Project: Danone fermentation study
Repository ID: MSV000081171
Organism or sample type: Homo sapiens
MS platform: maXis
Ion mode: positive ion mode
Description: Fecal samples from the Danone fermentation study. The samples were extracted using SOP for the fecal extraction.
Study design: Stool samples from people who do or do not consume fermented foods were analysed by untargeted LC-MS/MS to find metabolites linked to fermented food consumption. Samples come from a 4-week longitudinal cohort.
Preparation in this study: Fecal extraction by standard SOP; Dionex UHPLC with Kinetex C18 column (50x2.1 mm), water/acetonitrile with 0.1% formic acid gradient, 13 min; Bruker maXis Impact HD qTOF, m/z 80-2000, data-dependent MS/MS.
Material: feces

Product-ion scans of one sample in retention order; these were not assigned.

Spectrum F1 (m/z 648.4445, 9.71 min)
648.4440:999 646.8002:48 646.4581:35 621.4208:41 505.3348:40 338.1097:79 337.1053:519 305.8740:39 302.2095:36 267.1753:57 254.9583:40 247.8287:45 236.9472:33 215.1463:33 186.1233:74 175.1313:33 117.0903:91 99.0813:36

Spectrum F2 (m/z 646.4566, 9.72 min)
644.4579:153 621.4191:131 505.3377:119 447.2881:131 438.2836:116 429.2783:115 389.2481:216 380.2455:195 337.1034:999 273.1866:160 267.1786:138 254.9598:151 236.9446:140 186.1236:220 175.1360:112 157.1244:116 87.0437:140 81.0314:200

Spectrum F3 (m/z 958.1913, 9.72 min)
958.1855:999 956.2115:324 955.7224:121 955.6692:223 911.6235:192 872.5832:154 853.5878:116 795.5374:169 737.5311:164 737.5005:118 679.4623:140 621.4300:221 563.3931:182 505.3330:157 447.2924:245 175.1315:194 117.0881:147 81.0297:123

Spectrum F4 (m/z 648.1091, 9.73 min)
648.1088:999 467.3057:27 447.2945:24 338.1069:88 337.1040:526 305.8713:45 286.8594:27 273.1853:29 267.1781:54 254.9588:39 248.1639:30 247.8330:46 244.1713:35 215.1445:35 186.1233:69 175.1345:41 117.0909:76 81.0316:41

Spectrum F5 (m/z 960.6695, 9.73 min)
960.6682:999 958.6920:135 958.1923:127 957.9869:18 957.6750:39 957.1616:16 911.6268:17 853.5872:22 796.5502:18 795.5561:18 738.5048:25 737.4982:31 679.4641:25 621.4179:25 505.3295:19 233.1719:17 157.0997:16 117.0921:24

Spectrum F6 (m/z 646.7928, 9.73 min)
621.4153:106 447.2955:190 409.7615:97 409.2656:99 380.2457:104 337.1054:999 325.2177:115 302.2121:141 273.1829:124 254.9599:103 247.8314:106 233.1749:101 215.1473:122 186.1223:108 117.0907:197 101.0952:102 99.0814:94 81.0293:92

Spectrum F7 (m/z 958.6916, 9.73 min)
958.6911:999 957.1815:161 956.7310:92 956.2173:112 911.6397:93 854.6060:91 853.5837:140 795.5452:134 737.5026:149 679.4630:113 621.4207:168 563.3685:107 505.3407:102 447.2948:98 313.2005:103 175.1330:179 117.0932:162 115.0752:83

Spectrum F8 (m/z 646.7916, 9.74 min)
646.7928:235 621.4121:152 467.3068:161 447.2929:152 389.2556:154 337.1040:999 313.2037:155 306.2074:138 305.8714:168 302.2075:175 286.8558:156 273.1871:152 267.1777:193 233.1754:168 215.1455:146 186.1241:184 175.1322:185 117.0913:451

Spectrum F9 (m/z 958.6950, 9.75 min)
958.6879:999 957.1730:85 956.2172:124 955.7012:156 911.6298:90 853.5792:116 737.4999:208 679.4619:271 621.4257:200 619.3931:78 563.3773:155 505.3337:88 447.2916:182 331.2108:96 175.1331:192 117.0901:207 99.0804:130 81.0310:105

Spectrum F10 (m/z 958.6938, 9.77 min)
958.6938:999 957.1737:103 956.2112:145 955.7090:108 911.6431:47 853.5787:62 795.5504:157 738.4987:57 737.5036:104 680.4616:46 679.4631:117 621.4199:125 563.3757:95 505.3420:118 447.2924:73 233.1735:74 175.1320:71 117.0911:134

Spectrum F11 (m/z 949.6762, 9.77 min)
946.6438:854 946.1443:879 945.6432:999 795.5465:351 737.5079:320 679.4589:534 621.4211:312 563.3827:426 505.3341:340 447.2963:347 331.2350:310 291.2176:314 273.1886:422 244.1662:320 233.1740:592 175.1328:465 117.0903:721 87.0430:505

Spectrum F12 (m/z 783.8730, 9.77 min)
783.8704:999 782.2228:227 781.8924:175 781.5472:109 781.1984:106 780.5253:46 777.5366:41 621.4343:44 505.3392:48 496.3305:64 467.3047:41 447.2927:48 438.7848:40 389.2491:44 175.1336:49 157.1198:60 117.0882:44 87.0441:60

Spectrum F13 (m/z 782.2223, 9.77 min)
782.2156:999 780.5705:283 780.5179:311 780.2289:200 779.5269:271 737.5015:225 679.4649:215 621.4338:182 583.4030:228 467.8152:207 447.2870:225 409.2689:205 363.9307:187 233.1696:293 175.1353:190 157.1179:288 117.0906:351 87.0441:288

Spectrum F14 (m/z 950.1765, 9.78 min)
946.6535:539 946.1439:901 737.5078:395 679.4613:681 621.4191:464 563.3740:477 505.3394:420 389.2678:351 302.2094:387 291.2182:468 273.1892:424 244.1642:776 233.1752:385 186.1231:389 175.1327:660 117.0908:999 101.0953:464 99.0797:683

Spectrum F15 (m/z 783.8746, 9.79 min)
783.8722:999 782.2240:121 781.8888:84 781.5342:48 641.9307:37 583.3990:50 563.3829:43 525.3401:40 467.3045:41 447.2953:36 438.2957:40 389.2488:51 380.2424:36 305.8780:36 157.1156:36 117.0910:56 87.0445:48 81.0308:50

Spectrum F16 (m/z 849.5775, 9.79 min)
849.5717:999 847.6033:307 847.2556:41 847.0952:229 846.5716:55 846.4272:40 846.0808:85 845.5694:107 827.5389:53 827.0771:72 826.5737:118 682.5433:49 681.5333:63 679.5139:123 678.5168:191 677.5200:217 365.1337:49 157.1227:136

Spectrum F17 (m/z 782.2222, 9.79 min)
782.2191:999 780.5587:353 779.8728:201 779.5519:305 778.5243:237 737.4910:226 621.4199:230 583.3936:226 563.3799:262 554.3725:219 505.3381:199 467.3112:215 409.2577:190 244.1605:235 175.1366:264 117.0910:359 99.0798:246 81.0307:190

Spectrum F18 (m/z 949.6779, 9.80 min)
946.6340:385 946.1481:851 945.6445:565 795.5418:378 737.5046:589 679.4622:341 621.4201:521 447.2987:466 389.2529:348 302.2073:478 273.1880:570 244.1657:355 233.1752:373 215.1442:533 175.1336:681 117.0905:999 99.0800:561 87.0435:638

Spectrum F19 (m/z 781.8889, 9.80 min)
781.8938:999 779.5319:330 778.5182:259 778.0499:238 776.2173:238 737.5020:292 679.4593:284 621.4133:216 554.3706:308 525.3526:295 505.3298:243 438.2863:328 380.2503:273 325.2157:317 175.1324:379 99.0817:207 87.0431:554 81.0319:251

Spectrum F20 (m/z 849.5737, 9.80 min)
849.5712:999 847.6033:176 847.0939:231 846.8934:58 846.5665:74 846.0899:112 845.5948:76 827.0760:62 826.5545:127 680.5270:66 679.5146:156 678.5134:144 677.5159:201 365.1341:49 164.9248:61 142.9408:52 99.0799:70 87.0461:73

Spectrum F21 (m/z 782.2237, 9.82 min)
782.2262:999 780.5483:365 779.6068:297 779.5165:457 737.5004:306 612.4110:310 563.3699:313 525.3548:291 496.3234:340 467.8165:380 467.3102:273 438.2988:276 383.2581:386 267.1773:319 175.1328:365 117.0894:328 99.0792:294 87.0448:451

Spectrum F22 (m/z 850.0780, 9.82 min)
850.0796:999 848.1107:124 847.6046:190 847.0916:398 846.6228:86 845.6120:73 828.5626:75 827.0718:65 826.5564:55 805.5334:87 680.5250:99 679.5267:95 678.5184:102 677.5042:95 337.1110:72 235.1614:53 157.1237:70 142.9407:87

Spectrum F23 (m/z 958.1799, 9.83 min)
958.1885:999 956.2055:135 955.7006:156 937.6402:150 937.1378:206 936.6379:209 853.5822:120 795.5386:176 737.5010:183 679.4609:216 621.4224:187 563.3711:199 505.3341:103 447.2987:168 389.2526:157 175.1315:137 117.0897:119 87.0442:267

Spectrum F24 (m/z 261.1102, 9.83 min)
261.1066:999 259.0799:67 257.0886:58 256.8862:51 241.8994:51 233.8981:93 215.8869:58 210.8784:71 142.9918:100 93.0642:77 90.9738:193

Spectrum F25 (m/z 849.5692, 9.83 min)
849.5734:999 847.6065:527 847.0987:219 846.5984:70 845.5809:226 845.4222:144 827.5748:84 827.1198:91 827.0760:109 807.9915:69 679.5172:376 678.5107:397 677.5129:709 338.1054:101 164.9218:77 117.0920:101 101.1003:66 81.0301:96

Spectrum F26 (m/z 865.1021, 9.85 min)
865.1013:999 863.5858:128 863.1391:208 862.6278:333 862.1200:170 861.6208:112 861.2390:184 860.9254:99 860.8619:77 795.5450:69 508.6959:89 273.1758:65 233.1752:71 175.1344:100 159.1367:81 117.0905:65 99.0800:68 87.0436:105

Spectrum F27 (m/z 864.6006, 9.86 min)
864.5992:999 862.6298:303 862.2855:57 862.1140:253 861.5792:106 861.2556:126 860.9135:174 860.8484:88 860.6600:57 860.5739:238 860.4440:61 853.6049:55 371.2424:53 337.1110:74 273.1875:74 235.1678:75 159.1388:74 157.1193:68

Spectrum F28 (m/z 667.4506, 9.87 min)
667.4527:999 648.1042:96 467.3100:89 409.2665:85 408.2460:68 389.2529:66 363.8909:69 305.1986:80 302.2107:88 287.1813:65 267.1719:73 264.2790:65 244.1700:69 233.1717:69 215.1503:72 117.0915:129 115.0761:88 87.0439:94

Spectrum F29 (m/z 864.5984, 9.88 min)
864.6030:999 862.6196:165 862.1138:239 861.9122:65 861.6023:134 861.2447:141 860.9183:217 860.5861:203 795.5525:71 389.2528:50 387.7578:54 365.1310:61 215.1561:62 186.1331:57 177.1225:50 157.1211:102 87.0428:100 81.0327:71

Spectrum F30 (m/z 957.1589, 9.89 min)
957.1624:999 955.1887:215 954.6858:182 953.6962:198 938.1423:160 938.1016:150 937.6381:358 937.1396:344 936.6449:365 853.5819:176 795.5447:169 737.5051:240 621.4150:170 505.3300:234 447.2943:302 233.1737:274 117.0902:285 87.0450:854

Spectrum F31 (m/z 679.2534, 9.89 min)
677.5030:88 677.4100:172 676.4652:25 675.9568:25 663.4434:25 631.3970:27 367.1415:54 366.1376:258 365.1359:999 339.1154:28 338.1067:97 337.1028:607 142.9392:23 101.0750:28 87.0453:21

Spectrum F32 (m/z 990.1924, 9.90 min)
990.1903:999 988.6870:274 988.5973:34 988.3968:38 988.2095:87 987.7073:119 987.2122:117 986.6921:127 986.1929:58 960.6003:32 960.1410:44 911.6185:30 735.4267:31 679.4531:34 337.1046:58 331.2220:34 175.1322:58 81.0314:37

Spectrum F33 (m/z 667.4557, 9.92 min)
667.4585:999 665.9497:49 665.8083:67 665.4758:39 660.4703:51 503.3118:28 305.8744:47 273.1842:27 248.1649:33 247.8325:38 244.1644:25 229.1496:28 215.1423:69 186.1250:36 175.1320:45 117.0905:73 99.0809:45 81.0312:26

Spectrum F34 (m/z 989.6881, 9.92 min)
989.6839:999 988.1006:36 987.7021:170 987.2156:85 987.1458:31 986.6891:36 986.5168:28 986.2004:91 969.6855:39 903.1128:39 854.5771:31 853.5660:30 737.5027:59 621.4080:32 563.3848:39 337.1069:80 331.2130:35 117.0909:46

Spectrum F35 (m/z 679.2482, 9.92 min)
677.5221:49 677.4786:48 677.4130:149 676.4439:29 675.9565:21 649.1140:20 367.1420:25 366.1397:181 365.1360:999 365.0584:22 339.1098:26 338.1083:117 337.1040:563 337.0649:40 142.9363:25

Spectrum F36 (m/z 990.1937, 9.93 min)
990.1899:999 988.6742:158 988.4906:19 988.4398:21 988.2157:119 987.7147:176 987.2129:105 986.7729:27 986.7134:22 986.1974:50 737.5001:20 679.4639:26 621.4255:25 505.3336:19 447.2998:19 337.1038:19 233.1785:33 117.0909:41

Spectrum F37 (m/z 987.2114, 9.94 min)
987.2249:999 984.7206:238 911.6407:213 902.1080:397 901.6027:422 795.5535:234 793.5188:263 679.4576:422 563.3666:234 447.2975:226 389.2561:222 337.1068:539 233.1700:401 228.1381:217 175.1328:389 117.0897:351 99.0802:297 81.0320:209

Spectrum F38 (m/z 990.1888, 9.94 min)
990.1875:999 988.6760:306 988.5286:15 988.2242:87 987.7112:196 987.2094:154 986.7036:50 986.6046:15 986.4313:16 986.1904:41 911.6448:19 795.5415:19 737.5063:16 621.4199:20 563.3807:18 389.2472:15 337.1083:17 117.0897:19

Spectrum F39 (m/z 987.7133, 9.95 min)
987.7158:999 986.1989:478 985.2578:157 984.7389:150 966.1491:114 911.6301:159 853.5841:184 795.5350:159 737.4957:171 680.4650:137 679.4611:144 621.4166:219 564.3799:135 563.3753:116 389.2513:281 175.1327:157 117.0903:319 99.0772:126

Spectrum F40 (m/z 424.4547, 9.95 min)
424.4523:999 422.3907:40 422.2711:30 422.2117:44 367.2834:35 365.1307:74 337.1115:30 321.1349:33 311.1232:43 293.0881:32 240.2601:33 237.0576:73 228.2304:38 202.2088:32 195.1220:34 180.9951:45 152.9957:33 90.9772:130

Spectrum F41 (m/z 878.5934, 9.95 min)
878.6047:999 876.6841:82 876.6235:271 876.1232:257 875.6087:136 874.5945:215 856.0908:127 855.9248:118 717.4550:81 597.4191:77 496.3390:81 487.3246:131 465.3143:75 448.3109:79 351.2261:84 285.8771:79 157.1239:124 99.0773:75

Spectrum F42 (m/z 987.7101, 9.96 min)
987.7046:999 986.1907:370 985.2424:212 984.7169:256 969.6605:238 911.6329:223 902.5989:216 853.5797:234 795.5435:310 738.5018:225 737.5095:271 679.4656:306 621.4133:227 447.2935:341 175.1320:236 117.0891:256 115.0758:205 87.0443:297

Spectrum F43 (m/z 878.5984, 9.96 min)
878.5959:999 876.6096:145 876.1201:166 875.6440:56 874.6061:199 874.1092:65 856.5949:62 856.0944:92 855.5992:51 783.5377:71 644.4154:48 641.4394:77 612.4133:47 496.8305:64 467.3109:57 353.2316:50 175.1332:52 99.0795:47

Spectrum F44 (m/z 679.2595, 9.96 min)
677.5170:23 677.4114:151 367.1398:30 366.1386:192 365.1353:999 365.0723:31 339.1099:23 338.1096:83 337.1033:408 142.9390:23

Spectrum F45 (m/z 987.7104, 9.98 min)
987.7107:999 986.1824:462 985.2255:127 984.7291:141 911.6390:109 854.5829:106 853.5790:175 795.5580:136 679.4644:105 621.4169:115 563.3793:105 505.3381:131 389.2464:133 337.1040:114 291.2259:107 233.1760:99 175.1321:153 87.0433:169

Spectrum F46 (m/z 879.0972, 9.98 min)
879.0982:999 877.1166:221 876.6180:201 876.2879:87 876.1244:381 855.5920:84 841.1162:70 827.0655:103 822.5669:67 699.4786:90 641.9247:66 525.3503:106 496.8282:68 447.2917:84 337.1071:67 264.1800:70 247.8391:70 101.0941:68

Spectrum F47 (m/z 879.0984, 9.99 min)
879.0975:999 877.1291:172 876.9223:55 876.6223:209 876.1234:300 875.6750:50 875.6179:85 874.6249:122 856.0965:73 855.5991:74 845.0862:58 844.0520:55 826.5728:66 583.3913:47 496.3400:61 350.8991:48 157.1226:119 117.0890:70

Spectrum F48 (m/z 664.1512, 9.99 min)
621.4188:578 563.3754:491 505.3341:599 447.2924:778 438.2914:527 389.2526:497 325.2157:421 305.8734:442 267.1780:648 248.1642:606 247.8300:791 233.1784:406 215.1459:631 186.1255:634 117.0909:625 99.0808:457 87.0435:999 81.0318:601

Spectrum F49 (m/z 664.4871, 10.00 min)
621.4151:491 563.3739:392 505.3391:432 496.3296:409 467.3058:422 447.2944:706 438.2902:415 389.2530:599 325.2193:513 305.8731:407 267.1772:371 247.8304:390 215.1474:430 186.1229:673 175.1335:520 117.0920:999 99.0792:401 87.0444:404

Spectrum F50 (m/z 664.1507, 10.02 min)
621.4154:472 563.3787:540 505.3282:370 447.2945:754 438.7873:384 438.2881:444 409.2665:511 389.2537:557 305.8726:467 267.1788:488 248.1681:470 247.8276:420 244.1672:367 215.1469:385 175.1337:607 117.0905:999 87.0437:558 81.0314:563

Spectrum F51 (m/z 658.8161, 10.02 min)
505.3318:413 496.8296:380 496.3221:350 467.3114:706 447.2930:742 438.2885:543 409.2691:666 389.2558:579 380.2442:546 371.2395:330 331.2127:356 267.1804:543 247.8285:713 233.1748:779 215.1472:569 117.0918:999 87.0427:326 81.0316:476

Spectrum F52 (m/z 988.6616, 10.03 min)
988.6600:999 986.6815:296 986.1837:262 985.7210:39 966.6616:45 966.1641:69 965.6552:90 853.5796:66 796.5463:38 795.5364:60 737.5043:71 679.4581:47 621.4211:54 505.3386:41 203.1279:41 175.1306:50 117.0898:59 87.0440:109

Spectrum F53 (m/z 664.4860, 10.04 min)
664.4767:482 621.4195:999 563.3721:561 505.3371:688 447.2908:830 438.2872:638 409.2674:463 389.2552:530 380.2465:507 286.8590:661 267.1764:646 247.8301:842 186.1234:613 175.1331:982 117.0913:970 99.0798:578 87.0443:713 81.0317:667

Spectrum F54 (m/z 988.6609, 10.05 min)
988.6619:999 986.6898:279 986.1855:187 984.7278:68 966.1608:117 965.6595:103 911.6191:40 853.5816:57 795.5467:73 738.5195:49 737.5010:70 679.4634:109 621.4195:93 563.3760:74 505.3356:61 447.2904:65 117.0900:68 87.0441:95

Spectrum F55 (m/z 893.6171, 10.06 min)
893.6186:999 891.7394:165 891.6459:240 891.1381:330 889.6830:85 889.6127:110 884.2795:81 873.0820:83 853.5560:85 841.9175:124 613.8137:92 612.3868:85 417.2411:73 373.2677:136 319.2173:92 235.1603:140 175.1306:94 87.0435:224

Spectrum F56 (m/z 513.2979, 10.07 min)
511.3073:239 511.2392:95 473.2732:64 469.9828:51 469.3048:66 441.3198:55 367.0147:53 355.9888:58 343.9779:80 343.2127:82 177.1107:62 161.1361:58 160.9529:58 142.9384:999 115.1117:75 85.1030:111 84.0438:71 82.9459:95

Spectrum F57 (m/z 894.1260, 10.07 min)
894.1229:999 892.1682:69 891.6425:427 891.1467:152 890.6406:108 890.2908:76 841.9186:90 726.8473:71 667.4491:99 655.4351:69 611.4009:83 525.3632:92 494.3616:67 257.1674:99 255.1568:85 235.1748:85 175.1374:78 157.1238:119

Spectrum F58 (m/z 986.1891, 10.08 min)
986.1930:999 983.7089:304 967.1507:244 966.1617:308 965.6534:565 911.6194:285 853.5744:306 796.5509:272 795.5515:389 738.5013:259 737.5007:548 679.4629:579 621.4154:355 505.3294:317 447.2887:244 389.2538:381 117.0899:285 87.0452:330

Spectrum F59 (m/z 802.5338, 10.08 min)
802.5412:999 800.9007:318 800.6354:125 800.5543:248 800.0114:95 799.6308:87 799.5496:145 799.2430:100 783.8837:210 783.5524:102 737.4977:105 475.2851:85 387.2268:82 365.1372:82 337.1089:93 117.0919:141 99.0823:115 87.0447:166

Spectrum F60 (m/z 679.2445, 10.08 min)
677.4608:79 677.4081:119 677.1260:80 676.7842:61 676.4551:49 676.1110:62 675.9539:26 675.8205:21 663.4256:20 631.4086:33 367.1449:38 366.1372:137 365.1368:999 339.1104:23 338.1099:96 337.1042:563 142.9374:22

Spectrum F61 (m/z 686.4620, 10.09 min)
684.5690:181 684.4798:335 683.4464:194 682.8076:129 679.4760:129 671.0273:135 668.1291:430 667.7874:271 667.7424:172 667.4592:999 667.1183:126 616.5278:160 447.2905:181 429.3001:129 215.1483:129 186.1238:126 157.1183:132 117.0908:277

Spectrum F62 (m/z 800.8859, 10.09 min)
800.8760:999 799.2385:348 798.5976:210 797.7181:254 797.6201:241 797.5793:187 797.2981:236 783.5472:232 746.3998:205 525.3577:187 487.2784:183 457.2726:196 418.8005:219 402.7658:196 117.0896:281 99.0837:397 87.0431:539 81.0306:268

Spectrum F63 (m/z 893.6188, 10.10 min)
893.6190:999 891.6672:125 891.1351:128 890.6896:49 867.6141:54 815.0895:53 757.5288:57 401.3029:61 389.2599:49 337.1034:73 293.2029:64 256.1773:57 233.1741:139 200.1222:71 195.1365:60 184.0410:57 157.1196:189 99.0804:120

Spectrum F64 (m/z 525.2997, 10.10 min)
525.2924:143 523.6033:737 522.5976:999 479.3011:50 401.0747:42 381.0475:53 359.1909:42 317.1605:47 270.3220:58 267.1706:42 258.1085:45 242.2755:45 190.8986:64 142.9403:170 131.0333:47 123.1190:61 101.0735:40 80.9463:43

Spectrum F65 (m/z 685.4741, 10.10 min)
683.9630:381 683.5278:264 683.4368:402 682.7604:248 682.1244:254 667.7923:999 667.4476:243 601.4006:248 441.0370:291 401.2271:338 379.2395:248 344.8982:386 337.1137:285 267.1812:285 233.1738:275 215.1498:248 117.0919:338 81.0323:402

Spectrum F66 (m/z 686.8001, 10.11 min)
686.8047:999 684.8103:95 684.4730:188 683.4454:70 667.7952:138 667.4543:85 642.9988:61 621.4100:59 505.3276:75 447.2904:92 363.9259:70 267.1788:61 244.1701:70 233.1795:75 195.8021:80 190.9041:67 117.0872:71 87.0444:77

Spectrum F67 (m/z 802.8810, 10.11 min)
802.8810:999 801.2294:360 800.8833:208 800.5528:348 799.9334:101 799.6151:73 799.5251:119 799.2350:122 783.8785:114 754.0627:69 744.7693:68 639.4946:99 362.2571:64 337.1041:126 316.2034:69 273.1900:74 203.1284:65 87.0447:342

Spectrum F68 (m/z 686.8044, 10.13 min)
686.8044:999 684.8052:76 684.7087:53 684.5651:50 684.4881:74 680.4781:71 667.7905:150 667.4657:51 545.3649:66 409.2731:61 389.2518:55 369.9285:48 305.2018:66 267.1709:62 244.1678:59 243.1609:50 175.1355:106 117.0893:92

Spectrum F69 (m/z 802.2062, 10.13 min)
802.2112:924 800.5475:999 800.0236:201 799.7224:114 799.5742:129 787.2058:111 783.8815:183 783.5439:124 764.2128:108 763.3101:106 633.4301:111 371.2437:129 337.1078:194 315.2116:199 204.0682:106 101.0721:248 87.0442:485 81.0314:183

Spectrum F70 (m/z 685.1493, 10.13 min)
683.5369:458 683.4221:313 682.4807:435 681.6089:328 681.4565:412 679.4637:526 667.4615:351 447.2961:366 447.2455:328 384.1433:358 367.1385:381 286.8658:351 241.0143:320 173.1215:343 157.1061:320 117.0912:999 99.0791:770 81.0315:435

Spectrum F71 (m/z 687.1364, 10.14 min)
687.1352:999 685.6185:61 685.4350:542 685.1437:81 684.8049:156 668.1151:64 667.4497:92 505.3454:62 438.7779:68 302.2080:55 286.1889:68 267.1781:98 247.8328:71 233.1793:76 157.1184:69 117.0906:122 99.0804:110 87.0431:57

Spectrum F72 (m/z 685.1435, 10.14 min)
683.4670:321 665.4690:261 563.3756:352 554.3689:251 545.3672:231 467.3117:381 447.2887:251 387.2306:286 365.1306:226 331.2205:226 325.8816:211 273.1844:236 215.1419:472 186.1230:321 157.1190:216 142.9397:251 117.0908:999 87.0447:356

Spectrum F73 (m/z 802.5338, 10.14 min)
802.5339:999 800.8873:370 800.5455:182 799.5908:55 799.5283:64 799.4744:77 798.6401:59 783.8655:91 783.5403:69 496.3264:68 487.3203:67 316.2100:88 313.2011:87 287.1799:52 258.1685:72 244.1674:85 145.0842:56 87.0425:221

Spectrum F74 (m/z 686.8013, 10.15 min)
686.8022:999 685.1558:96 684.7964:45 684.4623:52 679.4619:90 467.3064:54 409.2612:39 325.2126:39 305.1996:41 287.1905:43 247.8290:50 233.1740:83 186.1276:101 175.1266:59 157.1185:40 117.0913:38 87.0482:75 81.0339:46
